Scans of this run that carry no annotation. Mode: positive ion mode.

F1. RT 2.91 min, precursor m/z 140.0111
76.963[22%]
78.996[58%]
80.991[28%]
88.990[27%]
90.985[26%]
96.985[13%]
97.009[100%]
99.002[72%]
101.995[13%]
124.964[60%]
125.975[28%]
127.000[32%]
127.954[30%]
131.996[19%]

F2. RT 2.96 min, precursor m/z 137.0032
76.999[7%]
77.987[32%]
86.003[12%]
86.992[66%]
87.925[3%]
87.998[12%]
95.009[100%]
95.999[64%]
99.009[5%]
104.015[35%]
105.003[5%]
109.988[3%]
116.005[8%]
125.011[3%]

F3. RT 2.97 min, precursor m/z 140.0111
78.995[36%]
81.042[42%]
87.997[34%]
88.993[53%]
97.007[82%]
99.002[100%]
109.003[28%]
110.010[94%]
111.022[27%]
117.015[31%]
119.013[36%]
124.965[46%]
125.006[39%]
125.974[80%]

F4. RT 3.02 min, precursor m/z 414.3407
93.072[4%]
126.128[3%]
133.101[4%]
145.101[5%]
147.118[4%]
157.100[8%]
159.117[10%]
171.117[4%]
175.111[3%]
215.986[3%]
253.196[16%]
271.207[8%]
396.326[15%]
414.338[100%]

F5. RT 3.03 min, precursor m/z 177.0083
86.003[32%]
86.994[15%]
95.008[100%]
96.007[46%]
97.005[9%]
104.014[62%]
105.012[14%]
116.006[13%]
117.004[15%]
118.001[12%]
125.011[9%]
126.009[8%]
146.007[7%]
147.006[8%]

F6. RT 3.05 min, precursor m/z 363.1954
202.088[5%]
230.083[9%]
231.085[4%]
244.098[9%]
256.169[27%]
257.175[5%]
284.167[3%]
300.160[70%]
301.164[11%]
310.145[5%]
317.186[10%]
328.155[6%]
345.183[14%]
363.192[100%]

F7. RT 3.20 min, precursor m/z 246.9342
90.902[26%]
125.006[8%]
140.997[10%]
143.012[29%]
143.985[34%]
153.897[24%]
159.007[98%]
168.918[46%]
168.993[17%]
171.880[8%]
171.905[73%]
186.928[100%]
187.002[56%]
189.916[25%]

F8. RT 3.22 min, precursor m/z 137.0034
74.014[6%]
76.998[10%]
77.987[17%]
86.004[47%]
86.993[65%]
87.927[11%]
87.994[10%]
95.009[100%]
95.999[82%]
96.997[6%]
104.015[37%]
116.004[6%]
116.995[6%]
125.012[11%]

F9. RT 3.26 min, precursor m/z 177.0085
86.003[32%]
86.996[16%]
87.994[8%]
91.054[7%]
95.009[100%]
96.006[38%]
97.004[11%]
104.014[52%]
105.012[10%]
116.007[15%]
117.003[14%]
118.000[10%]
146.007[6%]
147.006[7%]

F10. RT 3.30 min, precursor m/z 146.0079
86.005[17%]
86.982[18%]
86.993[20%]
90.948[26%]
95.010[100%]
95.998[18%]
97.001[13%]
100.951[8%]
104.015[38%]
108.998[9%]
116.003[9%]
119.999[7%]
125.010[22%]
134.921[19%]

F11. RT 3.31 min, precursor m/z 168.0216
91.985[19%]
92.994[18%]
100.000[32%]
101.000[24%]
101.999[66%]
102.997[15%]
108.017[100%]
109.008[45%]
111.004[28%]
117.024[13%]
120.984[14%]
129.013[14%]
138.020[34%]
138.991[18%]

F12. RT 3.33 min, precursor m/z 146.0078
71.929[12%]
76.997[20%]
86.992[11%]
90.949[31%]
93.958[10%]
95.010[100%]
96.000[35%]
99.006[15%]
104.014[13%]
116.006[9%]
116.996[10%]
125.012[11%]
133.910[9%]
134.920[19%]

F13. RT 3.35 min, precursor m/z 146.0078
72.935[28%]
77.983[18%]
86.002[40%]
86.992[51%]
90.943[15%]
95.009[89%]
95.999[34%]
104.014[100%]
105.012[18%]
108.957[20%]
116.006[39%]
118.948[15%]
125.010[35%]
134.922[34%]

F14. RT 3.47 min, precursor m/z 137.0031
70.980[5%]
77.987[20%]
86.003[41%]
86.992[77%]
87.104[4%]
87.930[5%]
87.991[9%]
95.009[100%]
95.999[96%]
97.003[9%]
99.004[7%]
104.014[57%]
116.007[7%]
125.012[4%]

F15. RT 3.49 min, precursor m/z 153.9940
79.020[100%]
88.966[10%]
90.903[18%]
90.948[14%]
97.003[22%]
104.997[8%]
108.954[4%]
118.017[16%]
120.936[8%]
126.975[16%]
140.955[17%]
140.982[11%]
141.015[9%]
150.951[12%]

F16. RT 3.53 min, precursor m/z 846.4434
107.085[9%]
119.086[100%]
120.088[12%]
129.058[13%]
130.060[5%]
135.082[32%]
207.080[5%]
245.959[5%]
281.142[10%]
415.215[48%]
416.210[8%]
417.244[7%]
437.201[6%]
457.164[6%]

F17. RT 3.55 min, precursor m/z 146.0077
70.955[11%]
71.926[10%]
77.986[15%]
86.003[21%]
86.993[47%]
95.010[100%]
95.999[57%]
102.946[11%]
104.016[36%]
105.015[8%]
107.996[9%]
116.006[22%]
118.969[10%]
121.002[9%]

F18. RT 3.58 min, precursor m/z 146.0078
70.955[12%]
77.987[20%]
86.003[26%]
86.991[46%]
88.004[9%]
90.971[10%]
95.009[100%]
95.908[10%]
95.998[34%]
104.011[26%]
107.990[10%]
135.920[14%]
139.927[12%]
142.951[11%]

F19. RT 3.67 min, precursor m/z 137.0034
76.998[18%]
77.986[23%]
86.001[37%]
86.993[59%]
94.885[6%]
95.009[100%]
95.999[82%]
96.997[6%]
104.015[57%]
105.016[8%]
108.016[8%]
113.021[6%]
116.003[9%]
118.949[6%]

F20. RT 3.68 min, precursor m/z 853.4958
85.027[32%]
129.053[14%]
147.066[13%]
157.102[17%]
251.182[56%]
269.190[100%]
277.122[11%]
287.203[18%]
299.240[11%]
395.301[13%]
413.310[12%]
709.386[29%]
710.388[13%]
853.499[23%]

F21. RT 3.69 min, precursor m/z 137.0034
76.996[5%]
77.988[25%]
80.011[4%]
86.002[26%]
86.992[63%]
87.927[6%]
89.999[4%]
95.009[100%]
95.999[86%]
97.001[10%]
104.015[39%]
105.008[15%]
116.005[9%]
125.012[12%]

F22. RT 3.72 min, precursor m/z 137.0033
76.996[10%]
77.986[21%]
86.002[17%]
86.992[62%]
87.997[7%]
91.987[6%]
95.009[100%]
95.998[60%]
97.006[8%]
104.014[33%]
105.006[9%]
107.001[6%]
116.010[7%]
125.013[5%]

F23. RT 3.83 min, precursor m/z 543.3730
95.085[100%]
107.085[53%]
121.104[68%]
125.098[39%]
147.118[51%]
159.120[94%]
161.130[57%]
173.132[46%]
187.149[43%]
189.164[56%]
191.180[45%]
283.241[90%]
439.359[45%]
543.369[44%]

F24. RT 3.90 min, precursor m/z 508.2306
145.100[25%]
159.118[20%]
189.006[23%]
203.024[54%]
221.034[29%]
245.033[26%]
251.178[22%]
269.192[26%]
305.057[29%]
323.064[32%]
448.225[100%]
448.728[40%]
469.220[28%]
478.229[40%]

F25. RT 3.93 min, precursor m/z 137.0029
76.995[17%]
77.985[28%]
79.018[13%]
83.017[6%]
86.006[37%]
86.993[25%]
87.999[15%]
92.988[8%]
95.009[76%]
95.998[100%]
104.014[55%]
104.954[7%]
109.990[8%]
120.078[7%]

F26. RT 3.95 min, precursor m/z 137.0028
77.001[12%]
77.988[38%]
79.984[12%]
86.002[32%]
86.994[39%]
87.913[18%]
95.009[100%]
95.106[14%]
95.998[90%]
97.000[27%]
99.005[13%]
102.953[13%]
104.013[35%]
108.109[16%]

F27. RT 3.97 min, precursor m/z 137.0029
76.995[7%]
77.985[35%]
86.003[32%]
86.992[92%]
87.999[5%]
88.989[5%]
95.010[100%]
95.999[67%]
99.008[7%]
100.981[4%]
104.013[50%]
105.018[5%]
116.008[8%]
118.991[4%]

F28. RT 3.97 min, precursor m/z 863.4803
85.028[15%]
97.029[17%]
115.038[11%]
129.055[12%]
171.116[13%]
175.059[16%]
195.117[15%]
251.178[50%]
269.191[100%]
289.125[12%]
435.186[17%]
721.383[33%]
722.383[12%]
863.479[36%]

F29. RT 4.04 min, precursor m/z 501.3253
95.086[28%]
107.086[29%]
119.086[40%]
121.101[46%]
133.102[55%]
135.117[41%]
145.101[29%]
147.116[39%]
187.149[41%]
189.163[40%]
191.180[29%]
203.180[29%]
207.137[35%]
397.311[100%]

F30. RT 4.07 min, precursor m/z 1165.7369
107.085[18%]
109.101[31%]
121.101[15%]
125.096[51%]
147.117[19%]
163.154[14%]
189.166[30%]
191.181[42%]
301.215[13%]
397.312[100%]
398.320[28%]
423.362[52%]
501.317[15%]
527.383[27%]

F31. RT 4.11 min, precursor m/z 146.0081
72.936[21%]
77.990[22%]
86.001[37%]
86.110[26%]
86.992[61%]
95.010[84%]
95.997[100%]
100.944[17%]
104.015[76%]
108.960[17%]
116.007[31%]
125.011[14%]
125.960[15%]
134.919[35%]

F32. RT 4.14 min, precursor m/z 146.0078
88.915[12%]
89.040[12%]
90.946[18%]
95.010[100%]
95.998[36%]
103.994[18%]
104.012[43%]
105.955[11%]
108.003[8%]
115.984[9%]
116.996[12%]
118.949[8%]
136.917[8%]
138.978[12%]

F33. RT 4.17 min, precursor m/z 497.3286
79.017[4%]
87.044[5%]
91.055[5%]
119.083[4%]
153.058[5%]
187.835[4%]
191.184[12%]
230.993[4%]
251.176[11%]
273.181[6%]
437.296[7%]
438.317[5%]
455.303[4%]
497.328[100%]

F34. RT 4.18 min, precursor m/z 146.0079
86.993[31%]
87.048[17%]
88.913[13%]
92.950[12%]
93.955[12%]
95.010[100%]
95.997[56%]
104.013[15%]
135.926[4%]

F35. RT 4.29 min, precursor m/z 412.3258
91.053[5%]
93.069[4%]
105.066[5%]
107.086[6%]
112.076[14%]
119.087[4%]
131.088[6%]
133.101[8%]
140.107[15%]
145.100[5%]
147.119[5%]
159.116[16%]
185.133[4%]
412.324[100%]

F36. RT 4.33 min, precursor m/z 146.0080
77.987[26%]
78.011[22%]
86.005[31%]
86.072[34%]
86.993[74%]
92.948[27%]
95.010[100%]
96.000[54%]
102.953[21%]
116.910[17%]
120.968[28%]
121.959[12%]

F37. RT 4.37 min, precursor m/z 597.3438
93.070[4%]
105.045[4%]
133.100[2%]
141.017[7%]
200.018[2%]
203.145[2%]
353.268[3%]
419.294[14%]
420.297[4%]
479.321[14%]
480.323[4%]
537.334[4%]
538.367[2%]
597.344[100%]

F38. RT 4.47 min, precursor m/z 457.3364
105.070[32%]
107.072[23%]
109.101[26%]
119.086[68%]
121.103[75%]
133.103[48%]
135.118[44%]
147.118[100%]
159.121[46%]
187.151[44%]
189.164[82%]
191.178[51%]
207.140[34%]
397.313[55%]

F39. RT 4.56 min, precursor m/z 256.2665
81.069[7%]
88.068[12%]
93.036[6%]
97.100[8%]
102.092[14%]
130.926[7%]
133.953[4%]
144.139[7%]
171.911[5%]
178.949[7%]
192.949[7%]
195.918[4%]
210.934[7%]
256.265[100%]

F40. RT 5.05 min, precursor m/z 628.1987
91.057[21%]
167.056[26%]
223.065[48%]
225.043[100%]
226.045[18%]
285.010[54%]
297.082[18%]
299.062[90%]
300.063[17%]
355.070[97%]
356.071[25%]
359.031[31%]
371.103[57%]
429.087[17%]

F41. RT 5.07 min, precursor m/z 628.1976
73.046[18%]
91.057[33%]
167.055[22%]
223.065[50%]
225.044[100%]
226.046[15%]
285.008[54%]
299.061[99%]
300.063[22%]
355.069[93%]
356.070[34%]
359.029[25%]
371.101[54%]
372.103[20%]

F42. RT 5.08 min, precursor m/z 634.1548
91.054[3%]
151.049[3%]
303.051[3%]
359.318[2%]
373.097[4%]
420.225[2%]
432.095[2%]
477.264[2%]
498.762[2%]
554.974[2%]
609.174[2%]
617.442[2%]
632.547[2%]
634.155[100%]

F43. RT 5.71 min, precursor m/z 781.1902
150.928[3%]
224.059[4%]
225.040[3%]
267.052[4%]
299.068[11%]
301.062[11%]
320.962[4%]
355.069[7%]
359.969[4%]
360.966[4%]
366.101[3%]
431.089[5%]
453.054[4%]
781.191[100%]

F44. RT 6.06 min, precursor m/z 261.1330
79.021[5%]
95.877[10%]
115.050[5%]
115.964[9%]
121.062[5%]
152.984[12%]
154.947[12%]
160.944[5%]
171.003[5%]
172.955[6%]
189.090[7%]
210.980[5%]
228.901[8%]
261.132[100%]

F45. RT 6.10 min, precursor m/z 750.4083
147.115[2%]
219.094[3%]
331.144[5%]
333.068[2%]
387.208[2%]
487.188[4%]
521.225[3%]
637.291[2%]
693.356[13%]
694.351[6%]
695.358[5%]
709.385[100%]
710.389[39%]
711.386[29%]

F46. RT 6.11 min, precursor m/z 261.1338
79.023[5%]
79.052[6%]
92.939[5%]
105.048[6%]
152.983[6%]
166.100[5%]
170.995[18%]
194.010[6%]
220.172[10%]
228.897[7%]
237.997[6%]
238.881[7%]
245.155[15%]
261.132[100%]

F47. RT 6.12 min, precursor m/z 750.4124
331.143[3%]
333.073[3%]
487.179[3%]
653.326[4%]
677.325[2%]
693.353[15%]
694.367[6%]
695.346[7%]
709.301[5%]
709.384[100%]
710.388[40%]
711.387[31%]
712.396[3%]

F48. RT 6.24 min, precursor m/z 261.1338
79.020[5%]
92.948[9%]
107.043[5%]
116.976[9%]
148.082[5%]
152.108[5%]
154.948[6%]
156.983[5%]
171.083[5%]
172.990[9%]
223.112[7%]
228.892[6%]
233.898[10%]
261.132[100%]

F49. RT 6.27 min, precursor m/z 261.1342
92.947[6%]
102.955[3%]
116.973[4%]
133.096[3%]
152.951[8%]
154.944[6%]
155.959[9%]
170.998[11%]
179.102[4%]
184.948[4%]
199.149[3%]
211.894[4%]
251.908[5%]
261.131[100%]

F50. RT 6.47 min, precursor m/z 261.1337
77.071[6%]
105.043[5%]
107.963[5%]
119.037[4%]
154.950[10%]
170.995[11%]
172.958[10%]
194.013[9%]
199.153[5%]
229.904[5%]
238.000[5%]
243.882[5%]
251.914[5%]
261.130[100%]

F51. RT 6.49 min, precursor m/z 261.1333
79.012[4%]
121.068[5%]
140.957[9%]
142.951[4%]
149.061[9%]
152.984[9%]
154.947[9%]
161.096[7%]
170.967[5%]
170.997[7%]
179.112[4%]
194.012[7%]
206.115[8%]
261.130[100%]

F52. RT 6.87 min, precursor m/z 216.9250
80.949[49%]
105.074[100%]
118.970[65%]
202.100[75%]

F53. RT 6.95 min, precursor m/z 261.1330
128.061[3%]
154.947[4%]
155.061[3%]
170.996[7%]
172.969[4%]
188.089[4%]
189.011[5%]
194.013[9%]
211.888[3%]
220.169[4%]
230.113[3%]
238.874[3%]
243.881[5%]
261.131[100%]

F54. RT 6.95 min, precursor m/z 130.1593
115.966[11%]
118.966[5%]
130.158[100%]

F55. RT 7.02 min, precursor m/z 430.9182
90.976[81%]
115.963[6%]
135.080[8%]
145.031[5%]
158.965[68%]
170.965[9%]
177.115[5%]
197.035[9%]
226.951[100%]
246.186[6%]
296.098[6%]
296.141[4%]
367.000[4%]
404.180[6%]

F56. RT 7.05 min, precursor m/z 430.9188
90.976[52%]
108.979[6%]
119.086[7%]
150.128[7%]
158.965[68%]
162.996[8%]
184.889[7%]
185.085[5%]
198.049[4%]
226.953[100%]
227.957[5%]
253.017[4%]
294.969[4%]
409.181[5%]

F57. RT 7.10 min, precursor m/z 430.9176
80.948[5%]
90.977[97%]
107.089[13%]
108.990[6%]
116.982[6%]
124.076[8%]
158.965[88%]
176.976[5%]
226.952[100%]
245.088[7%]
275.169[7%]
365.144[7%]
385.207[7%]
403.218[8%]

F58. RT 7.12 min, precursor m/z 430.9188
80.946[6%]
82.942[6%]
90.976[100%]
128.955[10%]
144.046[10%]
158.965[84%]
177.112[8%]
184.891[5%]
210.003[11%]
226.954[87%]
294.939[7%]
295.086[8%]
365.140[6%]
372.973[6%]

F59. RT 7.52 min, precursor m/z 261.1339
79.022[4%]
92.948[4%]
95.950[4%]
105.072[3%]
147.073[3%]
161.096[3%]
162.098[5%]
170.994[12%]
174.067[4%]
177.090[4%]
187.115[5%]
215.889[5%]
228.896[6%]
261.130[100%]

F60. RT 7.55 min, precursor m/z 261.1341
74.940[7%]
92.944[4%]
105.072[5%]
115.965[5%]
119.049[9%]
154.949[8%]
155.065[6%]
162.970[4%]
163.054[6%]
165.090[5%]
189.012[4%]
194.010[11%]
251.915[5%]
261.131[100%]

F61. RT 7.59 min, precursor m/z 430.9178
90.976[100%]
107.089[6%]
116.975[3%]
144.996[6%]
158.966[87%]
159.971[5%]
161.019[5%]
162.993[4%]
176.975[8%]
226.951[88%]
246.986[4%]
294.934[4%]
297.002[3%]
324.957[3%]

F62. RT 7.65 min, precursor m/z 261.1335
92.951[3%]
117.069[2%]
136.094[3%]
141.055[3%]
145.067[3%]
164.075[3%]
170.995[3%]
173.102[3%]
185.040[2%]
189.090[3%]
193.013[3%]
233.896[5%]
234.875[3%]
261.134[100%]

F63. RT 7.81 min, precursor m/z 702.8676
90.977[41%]
158.965[49%]
226.952[100%]
227.954[3%]
294.941[9%]
362.927[36%]
430.915[34%]
498.899[5%]
566.901[3%]

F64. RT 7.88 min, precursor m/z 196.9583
72.938[28%]
106.039[13%]
113.945[10%]
120.949[10%]
133.065[13%]
134.956[100%]
136.922[14%]
138.950[18%]
141.926[11%]
143.970[11%]
148.131[13%]
150.954[16%]
152.967[35%]
170.943[11%]

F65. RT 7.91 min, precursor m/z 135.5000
71.929[13%]
72.936[40%]
76.997[9%]
82.011[11%]
86.992[100%]
90.949[73%]
91.938[10%]
95.009[82%]
95.999[59%]
100.945[11%]
104.013[75%]
105.000[9%]
108.952[11%]
119.931[11%]

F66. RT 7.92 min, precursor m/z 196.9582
79.021[33%]
85.938[22%]
90.949[35%]
108.957[28%]
113.953[36%]
119.931[25%]
125.002[25%]
134.958[100%]
138.950[28%]
150.951[49%]
152.947[32%]
152.962[46%]
153.937[23%]
168.962[26%]

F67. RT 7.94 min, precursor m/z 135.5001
72.936[28%]
77.987[12%]
86.003[25%]
86.993[81%]
88.965[9%]
90.947[47%]
95.008[63%]
95.998[100%]
100.944[9%]
104.014[16%]
105.918[8%]
107.957[6%]
108.957[35%]
116.007[6%]

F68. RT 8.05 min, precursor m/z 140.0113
78.936[8%]
78.994[21%]
79.018[9%]
88.996[18%]
95.032[9%]
95.997[12%]
97.007[100%]
99.003[92%]
104.957[10%]
108.975[13%]
110.010[34%]
117.017[26%]
118.995[8%]
124.967[34%]

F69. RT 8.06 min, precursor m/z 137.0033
76.997[7%]
77.987[26%]
86.003[25%]
86.992[88%]
87.926[7%]
87.996[9%]
90.001[6%]
95.009[77%]
95.999[100%]
97.004[5%]
102.954[4%]
104.014[47%]
116.006[20%]
125.012[12%]

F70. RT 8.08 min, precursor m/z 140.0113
78.995[40%]
80.992[30%]
87.997[6%]
90.993[7%]
97.008[100%]
98.001[11%]
99.004[71%]
101.987[9%]
102.996[8%]
104.958[10%]
110.011[20%]
118.995[11%]
124.965[48%]
124.990[11%]

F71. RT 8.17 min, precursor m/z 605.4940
137.924[8%]
152.949[47%]
155.937[11%]
168.962[10%]
170.958[100%]
173.945[15%]
188.969[24%]
536.479[14%]
545.490[99%]
545.994[20%]
546.486[18%]
566.490[8%]
566.979[9%]
575.491[19%]

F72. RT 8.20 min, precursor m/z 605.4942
137.924[22%]
152.948[66%]
155.935[21%]
168.962[8%]
170.958[100%]
188.970[18%]
247.934[9%]
321.936[10%]
536.488[7%]
545.489[100%]
545.995[18%]
546.490[11%]
565.964[12%]
575.489[17%]

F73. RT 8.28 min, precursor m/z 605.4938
95.009[8%]
152.948[61%]
155.933[20%]
168.964[13%]
170.958[100%]
173.946[16%]
188.969[22%]
321.929[10%]
536.493[8%]
545.440[7%]
545.491[95%]
545.985[22%]
546.488[18%]
575.490[22%]

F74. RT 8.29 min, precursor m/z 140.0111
78.996[100%]
80.992[46%]
82.096[26%]
97.008[97%]
98.986[18%]
99.004[43%]
106.959[38%]
108.973[16%]
110.009[30%]
122.963[25%]
124.965[32%]
125.006[18%]
125.967[37%]
131.916[15%]

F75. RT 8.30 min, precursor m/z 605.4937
123.992[10%]
137.922[13%]
150.951[10%]
152.947[41%]
154.944[8%]
155.936[31%]
168.964[10%]
170.958[100%]
188.969[14%]
247.933[12%]
545.489[93%]
545.991[28%]
546.488[13%]
575.497[28%]

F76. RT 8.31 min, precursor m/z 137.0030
77.989[26%]
79.018[5%]
86.001[18%]
86.993[100%]
87.989[6%]
95.009[68%]
96.000[73%]
97.005[8%]
104.014[39%]
105.009[8%]
108.012[10%]
109.993[5%]
116.007[10%]
116.994[7%]

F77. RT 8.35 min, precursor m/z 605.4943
152.948[49%]
155.935[10%]
170.958[98%]
171.961[6%]
173.943[7%]
188.967[20%]
536.479[8%]
545.491[100%]
545.986[17%]
546.485[10%]
565.965[14%]
566.484[8%]
575.494[15%]
575.993[7%]

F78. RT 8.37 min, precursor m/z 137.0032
77.987[24%]
80.012[11%]
86.003[28%]
86.993[82%]
87.927[12%]
87.989[6%]
95.009[100%]
95.999[82%]
97.006[10%]
98.003[6%]
104.015[92%]
105.004[7%]
125.004[5%]
125.998[9%]

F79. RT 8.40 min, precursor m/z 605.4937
137.922[10%]
152.948[34%]
153.945[7%]
155.933[19%]
170.958[100%]
188.968[20%]
536.492[10%]
545.441[7%]
545.489[86%]
545.989[15%]
546.494[12%]
565.965[14%]
566.475[10%]
575.487[14%]

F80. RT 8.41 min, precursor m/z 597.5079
95.014[7%]
136.974[14%]
154.985[8%]
170.958[10%]
173.001[7%]
395.483[8%]
451.493[5%]
498.490[12%]
508.013[6%]
519.488[25%]
528.496[100%]
528.997[11%]
537.509[18%]
565.971[8%]

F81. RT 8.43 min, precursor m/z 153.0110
72.937[12%]
78.996[27%]
79.019[15%]
90.947[28%]
97.008[100%]
101.015[26%]
104.994[13%]
109.010[16%]
122.972[13%]
123.007[37%]
139.002[15%]
140.982[28%]
141.016[22%]
141.986[14%]

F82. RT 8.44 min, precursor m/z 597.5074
154.983[9%]
170.959[9%]
172.996[8%]
319.942[7%]
342.928[7%]
395.481[11%]
442.487[10%]
451.490[7%]
507.500[9%]
519.496[15%]
528.499[100%]
528.989[26%]
537.503[22%]
545.494[16%]

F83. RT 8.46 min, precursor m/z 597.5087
152.949[6%]
154.985[15%]
170.959[10%]
339.910[6%]
395.487[7%]
453.951[5%]
472.497[6%]
507.496[7%]
519.492[23%]
528.501[100%]
529.003[22%]
529.505[6%]
540.011[8%]
565.969[11%]

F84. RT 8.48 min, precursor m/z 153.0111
72.939[12%]
78.996[23%]
90.949[20%]
97.008[100%]
101.013[18%]
104.994[16%]
108.991[25%]
109.012[19%]
110.021[15%]
118.015[16%]
123.009[17%]
140.979[25%]
141.019[16%]
141.989[12%]

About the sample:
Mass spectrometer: Maxis II HD Bruker q-TOF
Preparation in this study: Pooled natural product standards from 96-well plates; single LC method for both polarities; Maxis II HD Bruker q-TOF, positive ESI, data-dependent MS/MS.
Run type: standard
Title: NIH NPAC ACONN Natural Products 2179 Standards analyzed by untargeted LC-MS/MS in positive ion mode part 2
